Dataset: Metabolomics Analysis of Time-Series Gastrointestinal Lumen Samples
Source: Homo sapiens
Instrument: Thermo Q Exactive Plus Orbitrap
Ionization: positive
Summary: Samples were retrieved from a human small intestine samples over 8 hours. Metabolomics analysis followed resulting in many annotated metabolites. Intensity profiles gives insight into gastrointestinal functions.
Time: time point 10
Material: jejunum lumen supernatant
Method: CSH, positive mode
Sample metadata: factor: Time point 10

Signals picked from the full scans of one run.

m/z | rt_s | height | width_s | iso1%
220.9352 | 327 | 2.6e5 | 11 | -
320.2575 | 327 | 2.5e5 | 12 | -
732.5573 | 327 | 2.3e5 | 4 | 53
582.5480 | 327 | 2.1e5 | 4 | -
866.5871 | 327 | 2.1e5 | 4 | -
649.5942 | 327 | 1.8e5 | 2 | -
196.1435 | 327 | 1.7e5 | 4 | -
140.0687 | 327 | 1.6e5 | 5 | -
884.6169 | 327 | 1.4e5 | 2 | -
393.2919 | 328 | 4.1e5 | 24 | -
676.5540 | 328 | 2.9e5 | 3 | 25
214.1096 | 328 | 2.7e5 | 15 | -
694.4987 | 328 | 2.2e5 | 4 | 47
315.2114 | 328 | 1.8e5 | 5 | -
278.8945 | 328 | 1.6e5 | 8 | -
336.2523 | 328 | 1.5e5 | 11 | -
217.1058 | 328 | 1.4e5 | 6 | -
607.3937 | 328 | 2.9e5 | 3 | 38
356.9109 | 328 | 2.4e5 | 10 | -
624.4203 | 328 | 1.4e5 | 3 | -
860.6655 | 329 | 6.8e5 | 3 | 56
139.1235 | 329 | 6.6e5 | 36 | -
708.5147 | 329 | 2.4e5 | 4 | 54
352.8991 | 329 | 2.4e5 | 10 | -
158.9647 | 329 | 2.3e5 | 11 | -
520.4383 | 329 | 1.5e5 | 5 | 35
652.4517 | 330 | 1.7e5 | 4 | -
856.5867 | 330 | 2.7e5 | 4 | 66
494.4133 | 330 | 1.7e5 | 13 | -
540.5373 | 331 | 1.1e6 | 7 | 36
212.0752 | 331 | 3.2e5 | 28 | -
422.3283 | 331 | 1.6e5 | 4 | -
803.5676 | 331 | 1.5e5 | 2 | -
824.5426 | 331 | 1.6e5 | 3 | -
931.4908 | 331 | 1.4e5 | 3 | -
464.3753 | 331 | 8.1e5 | 18 | 30
214.1456 | 331 | 7.1e5 | 6 | -
343.3332 | 331 | 3.6e5 | 10 | -
187.0624 | 331 | 3.1e5 | 25 | -
298.2753 | 331 | 1.8e5 | 5 | -
294.2441 | 331 | 1.7e5 | 8 | -
359.3283 | 331 | 1.7e5 | 7 | -
297.2914 | 331 | 1.6e5 | 13 | -
789.5016 | 331 | 1.5e5 | 2 | -
297.2632 | 331 | 1.5e5 | 10 | -
1502.0951 | 332 | 8.7e5 | 3 | 86
838.6571 | 332 | 6.8e5 | 2 | 39
744.5966 | 332 | 6.3e5 | 9 | 44
852.6726 | 332 | 5.7e5 | 3 | 68
863.5038 | 332 | 4.5e5 | 3 | 49
236.1685 | 332 | 4.3e5 | 4 | -
1524.0749 | 332 | 3.7e5 | 2 | 72
660.5596 | 332 | 3.2e5 | 2 | -
183.6398 | 332 | 2.8e5 | 4 | -
144.8815 | 332 | 2.7e5 | 4 | -
423.4002 | 332 | 2.5e5 | 4 | -
341.3178 | 332 | 2.5e5 | 10 | -
1485.1142 | 332 | 2.5e5 | 2 | -
192.1400 | 332 | 2.4e5 | 6 | -
1568.0427 | 332 | 2.4e5 | 2 | -
1547.0627 | 332 | 2.3e5 | 2 | -
301.1957 | 332 | 2.3e5 | 14 | -
480.3976 | 332 | 2.2e5 | 11 | -
327.2912 | 332 | 2.1e5 | 2 | -
1192.8056 | 332 | 2.0e5 | 2 | 57
196.1811 | 332 | 1.9e5 | 5 | -
520.4741 | 332 | 1.9e5 | 2 | -
183.6447 | 332 | 1.9e5 | 4 | -
144.8850 | 332 | 1.8e5 | 4 | -
564.5379 | 332 | 1.8e5 | 2 | -
450.3596 | 332 | 1.7e5 | 7 | -
824.6410 | 332 | 1.7e5 | 2 | -
192.1462 | 332 | 1.7e5 | 4 | -
637.4829 | 332 | 1.6e5 | 2 | -
183.8909 | 332 | 1.4e5 | 3 | -
632.5277 | 332 | 6.7e5 | 4 | 35
214.9576 | 332 | 1.8e5 | 4 | -
213.2287 | 332 | 1.5e5 | 9 | -
366.3744 | 332 | 1.4e5 | 2 | -
200.1927 | 333 | 1.7e5 | 7 | -
1514.1424 | 333 | 1.8e5 | 3 | -
804.6259 | 334 | 5.4e5 | 8 | -
1533.1127 | 334 | 4.7e5 | 4 | 111
304.1782 | 334 | 4.4e5 | 5 | -
818.6407 | 334 | 2.9e5 | 4 | 55
184.0741 | 335 | 9.7e5 | 6 | -
1222.8513 | 335 | 4.3e5 | 2 | 60
1555.0929 | 335 | 3.6e5 | 3 | 95
1168.8331 | 335 | 2.4e5 | 3 | 118
195.6443 | 335 | 1.8e5 | 6 | -
190.3998 | 335 | 1.0e6 | 6 | -
760.9540 | 335 | 5.4e5 | 3 | 54
847.6953 | 335 | 2.3e5 | 2 | -
125.0003 | 336 | 2.4e5 | 6 | -
760.2035 | 336 | 7.7e5 | 3 | -
214.0327 | 336 | 7.4e5 | 10 | -
131.1629 | 336 | 7.1e5 | 66 | -
190.6450 | 336 | 3.8e5 | 6 | -
1543.6538 | 336 | 3.6e5 | 2 | -
1163.8647 | 336 | 8.9e5 | 4 | -
1545.1589 | 336 | 3.6e5 | 4 | -
817.0668 | 336 | 3.5e5 | 4 | 71
766.4100 | 336 | 3.1e5 | 4 | -
754.8328 | 336 | 2.8e5 | 5 | -
140.9979 | 336 | 1.4e5 | 5 | -
1151.3717 | 337 | 5.6e5 | 3 | 95
1542.6531 | 337 | 4.7e5 | 4 | -
1196.3562 | 337 | 3.8e5 | 3 | 110
805.6295 | 337 | 2.4e5 | 8 | -
884.5534 | 337 | 2.3e5 | 4 | 125
798.5442 | 338 | 8.8e5 | 5 | 42
816.5652 | 338 | 5.5e5 | 4 | -
1191.8427 | 338 | 3.3e5 | 3 | -
195.6391 | 338 | 3.0e5 | 5 | -
851.0606 | 338 | 2.7e5 | 3 | -
867.5483 | 338 | 2.5e5 | 5 | 67
1546.1735 | 338 | 2.1e5 | 3 | -
746.5727 | 338 | 1.1e6 | 4 | 53
840.5292 | 338 | 5.2e5 | 5 | 61
918.5467 | 338 | 4.4e5 | 4 | -
1175.8731 | 338 | 2.6e5 | 3 | -
197.1682 | 338 | 1.4e5 | 5 | -
807.5780 | 339 | 4.5e5 | 4 | 66
214.1138 | 339 | 1.7e5 | 4 | -
1176.3716 | 339 | 1.6e5 | 3 | -
214.1446 | 339 | 4.9e5 | 4 | -
986.5347 | 339 | 1.5e5 | 5 | -
795.5789 | 340 | 5.2e5 | 4 | 94
1568.1643 | 340 | 1.7e5 | 4 | 108
214.0638 | 340 | 1.4e5 | 4 | -
214.0748 | 341 | 5.8e5 | 53 | -
566.4830 | 341 | 3.5e5 | 3 | -
632.5278 | 341 | 3.3e5 | 5 | 63
561.5273 | 341 | 1.9e5 | 4 | -
785.0882 | 341 | 1.5e5 | 2 | -
836.6207 | 341 | 4.7e5 | 5 | 57
900.5746 | 341 | 2.9e5 | 4 | 69
522.5995 | 341 | 2.8e5 | 4 | -
803.5687 | 341 | 2.3e5 | 4 | 54
824.5591 | 341 | 1.9e5 | 3 | -
608.5277 | 341 | 1.7e5 | 3 | -
196.6476 | 341 | 1.7e5 | 10 | -
876.5741 | 342 | 7.4e5 | 9 | 42
563.4697 | 342 | 1.9e5 | 4 | 49
139.1235 | 342 | 6.5e5 | 18 | -
866.5442 | 342 | 1.5e5 | 8 | -
520.5109 | 342 | 2.2e5 | 4 | -
560.5037 | 343 | 6.1e5 | 4 | 41
538.5218 | 343 | 5.6e5 | 4 | 37
438.3502 | 343 | 2.8e5 | 22 | -
214.9582 | 343 | 1.4e5 | 6 | -
750.5949 | 344 | 1.7e5 | 4 | -
533.4790 | 345 | 2.7e5 | 4 | 31
214.1479 | 346 | 7.0e5 | 18 | 12
435.3235 | 346 | 6.1e5 | 20 | 32
465.3787 | 346 | 2.1e5 | 18 | -
188.0549 | 346 | 3.2e5 | 24 | -
236.1685 | 346 | 1.8e5 | 16 | -
770.5708 | 346 | 1.5e5 | 5 | 67
125.1078 | 347 | 3.9e5 | 45 | -
813.6234 | 347 | 3.4e5 | 5 | 32
196.1805 | 347 | 1.8e5 | 15 | -
722.5957 | 347 | 3.0e5 | 5 | 58
449.3393 | 348 | 2.7e5 | 15 | 32
150.0273 | 348 | 1.8e5 | 9 | -
142.0044 | 348 | 3.7e5 | 14 | -
586.5195 | 348 | 1.9e5 | 3 | 29
196.1599 | 348 | 1.6e5 | 13 | -
214.0748 | 349 | 4.6e5 | 20 | -
172.2067 | 349 | 2.0e5 | 10 | -
464.3754 | 349 | 6.0e5 | 22 | -
659.5248 | 349 | 2.7e5 | 5 | 49
350.2555 | 349 | 1.9e5 | 17 | -
745.6250 | 349 | 1.8e5 | 4 | 23
341.3178 | 349 | 1.6e5 | 17 | -
450.3595 | 349 | 1.6e5 | 2 | -
564.5372 | 349 | 1.4e5 | 4 | 36
135.1021 | 350 | 6.6e5 | 10 | 11
283.2758 | 350 | 2.5e5 | 23 | -
494.4131 | 350 | 1.5e5 | 18 | -
144.1752 | 350 | 1.4e5 | 10 | -
214.0307 | 351 | 6.0e5 | 4 | -
762.5615 | 352 | 7.0e5 | 4 | 48
692.4830 | 352 | 6.5e5 | 4 | 56
547.3476 | 352 | 2.8e5 | 4 | 55
675.4563 | 352 | 1.8e5 | 4 | -
217.1057 | 352 | 1.6e5 | 6 | -
466.8870 | 352 | 1.4e5 | 7 | -
720.5148 | 352 | 5.4e5 | 4 | 47
776.5774 | 352 | 5.3e5 | 4 | 68
658.5431 | 352 | 3.3e5 | 5 | 51
679.4725 | 352 | 1.4e5 | 5 | 36
587.3405 | 353 | 1.1e6 | 4 | 45
603.3139 | 353 | 1.4e5 | 5 | -
663.4989 | 353 | 5.6e5 | 8 | 43
420.8867 | 353 | 2.8e5 | 14 | -
214.1130 | 353 | 1.7e5 | 9 | -
800.6202 | 353 | 1.4e5 | 4 | 34
159.0273 | 353 | 1.4e5 | 14 | -
214.1512 | 353 | 4.1e5 | 4 | -
424.8984 | 353 | 1.7e5 | 15 | -
613.4826 | 354 | 4.2e5 | 4 | 40
608.5276 | 354 | 1.9e5 | 5 | -
593.4564 | 354 | 1.6e5 | 4 | 26
488.8743 | 354 | 1.5e5 | 10 | -
139.1235 | 354 | 6.4e5 | 3 | -
216.9236 | 354 | 4.3e5 | 19 | -
588.5017 | 354 | 2.1e5 | 5 | 55
343.3333 | 354 | 2.0e5 | 23 | -
796.5860 | 354 | 1.8e5 | 7 | -
941.7097 | 354 | 1.7e5 | 3 | 59
969.7406 | 354 | 1.4e5 | 3 | -
131.1634 | 355 | 6.6e5 | 4 | -
430.9154 | 355 | 4.6e5 | 20 | -
652.5538 | 355 | 1.4e5 | 3 | -
153.1392 | 355 | 1.6e5 | 6 | -
196.1810 | 356 | 1.9e5 | 8 | -
616.5353 | 356 | 2.2e5 | 5 | 51
196.1621 | 356 | 1.4e5 | 12 | -
532.4416 | 357 | 8.3e5 | 5 | 34
560.4733 | 357 | 7.9e5 | 5 | 38
515.4150 | 357 | 2.5e5 | 5 | 37
158.9647 | 357 | 2.4e5 | 20 | -
553.3709 | 357 | 1.9e5 | 4 | -
834.6020 | 357 | 6.2e5 | 5 | 46
537.5375 | 357 | 5.2e5 | 4 | 43
721.5636 | 357 | 4.4e5 | 5 | 63
300.1459 | 357 | 4.1e5 | 26 | -
540.5375 | 357 | 2.3e5 | 4 | 46
902.5891 | 357 | 2.1e5 | 5 | 61
602.5201 | 357 | 2.1e5 | 5 | 48
582.5957 | 357 | 1.9e5 | 4 | 56
624.6431 | 357 | 1.9e5 | 4 | -
214.1164 | 357 | 1.5e5 | 5 | -
211.1944 | 357 | 1.4e5 | 10 | -
288.9233 | 358 | 5.2e5 | 21 | -
279.2332 | 358 | 4.9e5 | 4 | 18
352.8991 | 358 | 2.3e5 | 18 | -
220.9352 | 358 | 2.0e5 | 22 | -
559.5196 | 358 | 2.0e5 | 4 | -
318.2418 | 358 | 1.9e5 | 19 | -
562.5198 | 358 | 1.8e5 | 4 | 47
158.1910 | 358 | 1.4e5 | 4 | -
678.5696 | 358 | 1.1e6 | 5 | -
429.2419 | 358 | 5.7e5 | 20 | 27
320.2575 | 358 | 3.4e5 | 20 | -
683.5251 | 358 | 2.9e5 | 4 | -
803.5469 | 358 | 2.0e5 | 10 | 49
720.5941 | 358 | 1.7e5 | 4 | 29
706.6008 | 358 | 1.7e5 | 3 | 59
336.2522 | 358 | 1.7e5 | 13 | -
278.8944 | 358 | 1.6e5 | 14 | -
638.6587 | 358 | 1.6e5 | 4 | 35
218.9207 | 358 | 1.5e5 | 18 | -
135.1021 | 359 | 5.7e5 | 4 | -
356.9108 | 359 | 2.4e5 | 15 | -
294.9401 | 359 | 2.1e5 | 19 | -
225.2101 | 359 | 2.4e5 | 12 | -
187.0583 | 359 | 2.0e5 | 24 | -
608.8792 | 359 | 1.5e5 | 14 | -
214.1446 | 360 | 4.9e5 | 9 | -
679.5730 | 360 | 4.1e5 | 5 | -
472.9040 | 360 | 2.3e5 | 13 | -
655.4728 | 360 | 2.7e5 | 2 | -
662.5755 | 360 | 2.6e5 | 3 | -
362.9277 | 360 | 5.4e5 | 20 | -
198.1775 | 360 | 3.0e5 | 21 | -
258.0987 | 360 | 1.8e5 | 24 | -
1075.7181 | 361 | 5.3e5 | 2 | 82
746.6085 | 361 | 3.8e5 | 6 | 46
1301.9493 | 361 | 3.0e5 | 2 | -
636.5509 | 361 | 2.3e5 | 7 | -
224.2016 | 361 | 2.1e5 | 21 | -
608.5272 | 361 | 1.8e5 | 2 | -
576.5257 | 361 | 1.5e5 | 8 | -
800.6198 | 361 | 1.4e5 | 2 | -
135.1021 | 361 | 6.9e5 | 8 | -
297.2914 | 361 | 1.9e5 | 12 | -
218.0853 | 361 | 1.6e5 | 2 | -
712.5266 | 362 | 2.3e5 | 5 | -
1237.9721 | 362 | 9.1e5 | 7 | -
153.0704 | 362 | 2.8e5 | 5 | -
177.3763 | 362 | 2.7e5 | 6 | -
1326.9083 | 363 | 7.5e5 | 3 | 68
1214.9878 | 363 | 6.5e5 | 4 | 79
191.1462 | 363 | 5.3e5 | 5 | -
304.1766 | 363 | 4.7e5 | 2 | -
1429.0307 | 363 | 4.5e5 | 4 | -
214.1062 | 363 | 4.5e5 | 24 | -
821.4146 | 363 | 3.6e5 | 4 | -
765.4982 | 363 | 3.3e5 | 3 | -
633.4103 | 363 | 2.4e5 | 3 | -
152.3267 | 363 | 1.5e5 | 3 | -
191.1407 | 363 | 9.1e5 | 5 | -
607.3939 | 363 | 7.4e5 | 4 | -
723.5116 | 363 | 5.1e5 | 3 | -
187.8929 | 363 | 2.5e5 | 6 | -
166.3630 | 363 | 1.6e5 | 3 | -
187.6369 | 364 | 8.9e5 | 6 | -
166.1118 | 364 | 8.2e5 | 4 | -
187.6423 | 364 | 5.8e5 | 5 | -
191.3915 | 364 | 4.8e5 | 5 | -
149.2118 | 364 | 4.8e5 | 3 | -
149.3234 | 364 | 4.4e5 | 3 | -
1238.9739 | 364 | 3.5e5 | 6 | -
191.3968 | 364 | 3.4e5 | 5 | -
149.4350 | 364 | 1.7e5 | 3 | -
152.4381 | 364 | 1.5e5 | 3 | -
170.1175 | 364 | 8.9e5 | 4 | -
1325.9059 | 364 | 8.5e5 | 3 | -
1427.0268 | 364 | 7.6e5 | 3 | 115
706.4983 | 364 | 7.0e5 | 4 | -
215.0892 | 364 | 6.7e5 | 3 | -
177.1253 | 364 | 6.1e5 | 6 | -
170.1222 | 364 | 5.9e5 | 4 | -
772.6321 | 364 | 5.5e5 | 4 | 54
166.1163 | 364 | 5.2e5 | 4 | -
187.8877 | 364 | 4.7e5 | 6 | -
170.3684 | 364 | 4.3e5 | 4 | -
663.7601 | 364 | 3.7e5 | 4 | -
1398.9930 | 364 | 3.4e5 | 3 | 128
170.3728 | 364 | 2.6e5 | 4 | -
889.4002 | 364 | 1.6e5 | 4 | -
722.5293 | 365 | 1.0e6 | 5 | 42
1236.9681 | 365 | 9.4e5 | 7 | -
753.4251 | 365 | 7.7e5 | 5 | 61
251.0479 | 365 | 6.3e5 | 4 | -
152.0626 | 365 | 5.5e5 | 4 | -
233.0372 | 365 | 4.6e5 | 4 | -
177.1301 | 365 | 4.0e5 | 6 | -
792.6102 | 365 | 3.9e5 | 4 | -
639.6419 | 365 | 3.0e5 | 4 | -
860.6354 | 365 | 2.8e5 | 5 | -
764.1865 | 365 | 2.5e5 | 3 | -
139.1235 | 365 | 6.9e5 | 14 | -
608.3963 | 365 | 3.4e5 | 2 | -
743.3960 | 365 | 1.7e5 | 5 | -
177.3807 | 365 | 1.6e5 | 6 | -
214.1005 | 365 | 1.1e6 | 23 | -
653.6581 | 366 | 2.0e5 | 4 | -
214.0748 | 366 | 6.3e5 | 129 | -
722.5136 | 366 | 3.3e5 | 2 | -
1363.8613 | 366 | 2.7e5 | 6 | 116
688.4479 | 366 | 2.6e5 | 4 | -
1075.7168 | 367 | 5.4e5 | 2 | 78
214.0645 | 367 | 1.5e5 | 8 | -
794.6143 | 368 | 2.1e5 | 7 | 55
200.1927 | 368 | 1.8e5 | 10 | -
655.4723 | 368 | 1.5e5 | 5 | -
259.1485 | 368 | 5.1e5 | 210 | -
214.1453 | 369 | 6.7e5 | 8 | -
214.0307 | 369 | 6.1e5 | 6 | -
520.4744 | 369 | 1.9e5 | 4 | -
180.1027 | 369 | 1.4e5 | 21 | -
420.8868 | 370 | 2.8e5 | 15 | -
466.8871 | 370 | 1.7e5 | 13 | -
639.4986 | 370 | 7.6e5 | 10 | 52
488.8746 | 370 | 1.7e5 | 13 | -
804.5500 | 370 | 1.5e5 | 4 | -
315.2114 | 371 | 1.5e5 | 6 | -
214.1190 | 371 | 1.4e5 | 6 | -
139.1235 | 371 | 5.6e5 | 2 | -
684.5591 | 371 | 3.3e5 | 5 | 42
705.4880 | 371 | 2.0e5 | 4 | -
689.5145 | 372 | 7.6e5 | 4 | 48
135.1021 | 372 | 6.5e5 | 13 | 5
662.5753 | 372 | 3.8e5 | 5 | 40
704.6216 | 372 | 1.7e5 | 5 | -
258.1509 | 372 | 1.4e5 | 11 | -
636.5503 | 373 | 1.9e5 | 6 | -
762.6043 | 373 | 5.9e5 | 6 | 48
214.0679 | 374 | 2.2e5 | 6 | -
429.2419 | 375 | 6.5e5 | 24 | -
214.1063 | 375 | 4.5e5 | 11 | -
810.6024 | 375 | 6.8e5 | 5 | 42
568.5689 | 375 | 4.0e5 | 6 | 51
180.1602 | 375 | 1.4e5 | 10 | -
139.1235 | 375 | 6.8e5 | 30 | -
878.5899 | 376 | 2.4e5 | 4 | 49
198.1786 | 376 | 2.0e5 | 2 | -
214.9572 | 376 | 1.9e5 | 4 | -
213.2289 | 376 | 1.8e5 | 4 | -
196.1804 | 376 | 1.6e5 | 5 | -
198.1966 | 376 | 1.4e5 | 5 | -
196.1599 | 378 | 1.6e5 | 11 | -
214.1451 | 378 | 5.0e5 | 8 | -
803.5470 | 378 | 2.6e5 | 14 | -
472.9040 | 379 | 2.8e5 | 15 | -
540.8917 | 379 | 2.7e5 | 11 | -
664.4602 | 379 | 2.2e5 | 5 | -
430.2452 | 379 | 1.9e5 | 14 | -
278.8946 | 379 | 1.5e5 | 15 | -
214.0645 | 379 | 1.7e5 | 16 | -
196.1806 | 380 | 1.8e5 | 5 | -
158.0355 | 380 | 1.4e5 | 4 | -
198.1968 | 380 | 1.4e5 | 4 | -
214.1518 | 381 | 3.1e5 | 10 | -
589.4829 | 381 | 2.7e5 | 4 | -
814.6359 | 382 | 7.6e5 | 4 | 50
449.3393 | 382 | 2.8e5 | 16 | 35
